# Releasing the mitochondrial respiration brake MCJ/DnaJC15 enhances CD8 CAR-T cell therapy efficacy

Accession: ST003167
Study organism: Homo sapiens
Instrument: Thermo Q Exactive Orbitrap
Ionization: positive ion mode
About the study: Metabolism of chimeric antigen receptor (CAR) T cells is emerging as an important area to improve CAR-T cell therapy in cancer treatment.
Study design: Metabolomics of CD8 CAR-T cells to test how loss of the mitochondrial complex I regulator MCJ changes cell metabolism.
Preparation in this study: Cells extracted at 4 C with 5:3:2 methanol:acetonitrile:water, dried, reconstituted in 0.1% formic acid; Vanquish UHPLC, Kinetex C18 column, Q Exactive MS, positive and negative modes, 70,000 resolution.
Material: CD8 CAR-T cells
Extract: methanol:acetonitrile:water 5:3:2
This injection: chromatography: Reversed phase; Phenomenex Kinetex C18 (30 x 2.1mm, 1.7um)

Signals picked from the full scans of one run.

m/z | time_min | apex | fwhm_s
172.956 | 0.35 | 1.5e6 | 13
218.984 | 0.35 | 8.2e5 | 15
144.982 | 0.35 | 2.7e5 | 4
258.170 | 0.35 | 2.2e5 | 1
174.954 | 0.36 | 4.6e5 | 13
239.149 | 0.36 | 2.5e6 | 2
243.183 | 0.36 | 1.0e6 | 2
284.207 | 0.36 | 3.2e5 | 2
261.131 | 0.36 | 2.9e5 | 2
256.175 | 0.36 | 2.3e5 | 2
279.159 | 0.39 | 1.9e6 | 23
188.071 | 0.39 | 2.6e7 | 1
205.097 | 0.39 | 1.2e7 | 1
146.060 | 0.39 | 3.2e6 | 1
144.081 | 0.39 | 2.4e6 | 1
118.065 | 0.39 | 2.0e6 | 1
227.079 | 0.39 | 1.4e6 | 1
170.060 | 0.39 | 1.1e6 | 1
159.092 | 0.39 | 9.0e5 | 1
132.081 | 0.39 | 4.0e5 | 1
356.993 | 0.39 | 3.2e5 | 1
143.073 | 0.39 | 3.2e5 | 1
294.993 | 0.39 | 2.9e5 | 1
249.061 | 0.39 | 2.5e5 | 1
117.057 | 0.39 | 2.4e5 | 1
335.106 | 0.40 | 2.0e7 | 1
442.147 | 0.46 | 4.6e5 | 2
295.094 | 0.46 | 4.2e5 | 3
114.091 | 0.46 | 5.8e6 | 2
283.175 | 0.47 | 7.8e5 | 2
324.217 | 0.47 | 6.7e5 | 15
300.202 | 0.47 | 4.3e5 | 2
159.969 | 0.47 | 3.9e5 | 12
163.133 | 0.47 | 2.9e5 | 18
227.175 | 0.48 | 2.6e5 | 2
458.689 | 0.50 | 2.4e5 | 2
678.291 | 0.50 | 6.1e5 | 1
130.159 | 0.51 | 1.9e6 | 2
316.212 | 0.52 | 2.1e6 | 1
167.013 | 0.52 | 1.2e6 | 14
